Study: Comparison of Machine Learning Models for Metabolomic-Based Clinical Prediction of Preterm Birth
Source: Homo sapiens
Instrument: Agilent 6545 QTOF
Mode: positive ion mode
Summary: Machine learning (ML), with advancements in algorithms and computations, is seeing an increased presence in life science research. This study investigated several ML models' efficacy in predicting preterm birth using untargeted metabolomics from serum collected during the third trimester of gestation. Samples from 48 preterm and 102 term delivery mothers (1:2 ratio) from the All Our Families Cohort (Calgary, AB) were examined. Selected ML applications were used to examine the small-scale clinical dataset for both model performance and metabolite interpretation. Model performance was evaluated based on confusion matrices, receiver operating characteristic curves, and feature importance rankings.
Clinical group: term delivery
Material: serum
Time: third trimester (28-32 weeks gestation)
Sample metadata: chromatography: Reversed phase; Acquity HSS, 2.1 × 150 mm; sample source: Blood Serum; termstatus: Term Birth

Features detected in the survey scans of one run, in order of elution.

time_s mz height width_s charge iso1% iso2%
670 107.966 3.4e2 13 - - -
670 130.160 2.8e2 1 - - -
670 392.190 3.1e2 2 - - -
671 81.521 2.7e2 2 - - -
671 577.373 3.5e2 4 - - -
671 180.138 2.7e2 5 - - -
671 182.961 2.7e2 2 - - -
671 126.965 2.5e2 2 - - -
672 482.315 5.7e2 9 - - -
672 101.071 4.9e2 131 - - -
672 484.471 3.5e2 4 - - -
673 92.503 3.9e2 11 - - -
673 162.907 3.1e2 5 - - -
673 92.006 3.0e2 4 - - -
674 184.887 3.4e2 7 - - -
674 269.208 3.0e2 10 - - -
674 482.817 2.6e2 2 - - -
675 247.166 3.3e2 4 - - -
675 100.076 3.0e2 7 - - -
676 130.159 3.8e2 11 - - -
676 81.520 2.8e2 2 - - -
677 307.188 2.9e2 4 - - -
678 392.191 3.2e2 3 - - -
678 439.188 4.4e2 3 - - -
678 551.353 4.3e2 4 - - -
678 92.006 3.7e2 5 - - -
679 507.328 5.8e2 6 - - -
679 162.907 3.4e2 3 - - -
679 311.146 2.5e2 7 - - -
679 223.988 3.3e2 16 - - -
679 225.911 3.0e2 2 - - -
680 463.302 5.8e2 7 - - -
680 375.249 5.1e2 7 - - -
680 384.252 3.9e2 2 - - -
680 201.976 3.2e2 2 - - -
681 460.300 4.1e2 8 - - -
681 414.326 3.4e2 15 - - -
682 419.276 5.0e2 7 - - -
682 100.076 2.7e2 2 - - -
683 162.907 3.1e2 3 - - -
683 81.521 3.5e2 2 - - -
683 467.308 2.8e2 3 - - -
683 225.911 2.6e2 3 - - -
683 90.976 2.6e2 3 - - -
683 126.966 2.9e2 3 - - -
684 201.976 3.6e2 17 - - -
685 92.503 3.4e2 6 - - -
686 180.138 3.4e2 18 - - -
686 612.181 2.9e2 7 - - -
687 139.987 3.8e2 35 - - -
687 385.255 3.1e2 3 - - -
687 89.507 2.3e2 2 - - -
688 100.076 3.6e2 7 - - -
688 247.167 3.6e2 14 - - -
688 182.962 2.9e2 10 - - -
689 327.228 3.4e2 2 - - -
689 243.885 2.8e2 4 - - -
689 133.930 3.8e2 59 - - -
690 311.145 3.0e2 3 - - -
691 341.229 4.8e2 4 - - -
692 233.190 4.6e2 3 - - -
693 126.966 3.1e2 7 - - -
693 92.503 3.6e2 6 - - -
694 119.126 2.9e2 4 - - -
694 340.393 2.8e2 2 - - -
695 223.988 3.5e2 19 - - -
695 135.926 2.6e2 5 - - -
695 250.178 3.7e2 15 - - -
696 254.247 2.6e2 2 - - -
698 269.208 2.7e2 2 - - -
699 425.213 2.9e2 3 - - -
699 243.884 3.2e2 2 - - -
699 92.503 2.9e2 6 - - -
700 247.166 3.2e2 11 - - -
700 460.269 3.1e2 2 - - -
702 311.218 3.9e2 3 - - -
702 269.207 2.8e2 3 - - -
703 140.995 3.2e2 4 - - -
703 126.965 3.0e2 7 - - -
703 119.125 3.0e2 2 - - -
704 243.883 3.3e2 4 - - -
705 385.292 3.4e2 3 - - -
706 341.265 8.3e2 4 - - -
706 140.995 3.3e2 4 - - -
706 223.988 3.3e2 4 - - -
706 638.213 2.8e2 5 - - -
707 226.952 2.9e2 9 - - -
708 92.503 3.6e2 4 - - -
710 126.966 2.4e2 2 - - -
710 201.976 2.8e2 2 - - -
711 311.145 2.7e2 4 - - -
711 305.245 2.6e2 2 - - -
711 92.006 3.2e2 5 - - -
711 119.125 2.5e2 3 - - -
712 223.988 2.5e2 2 - - -
712 254.247 3.2e2 12 - - -
713 145.985 3.2e2 8 - - -
714 92.503 3.0e2 4 - - -
714 145.955 2.6e2 4 - - -
715 335.150 3.3e2 3 - - -
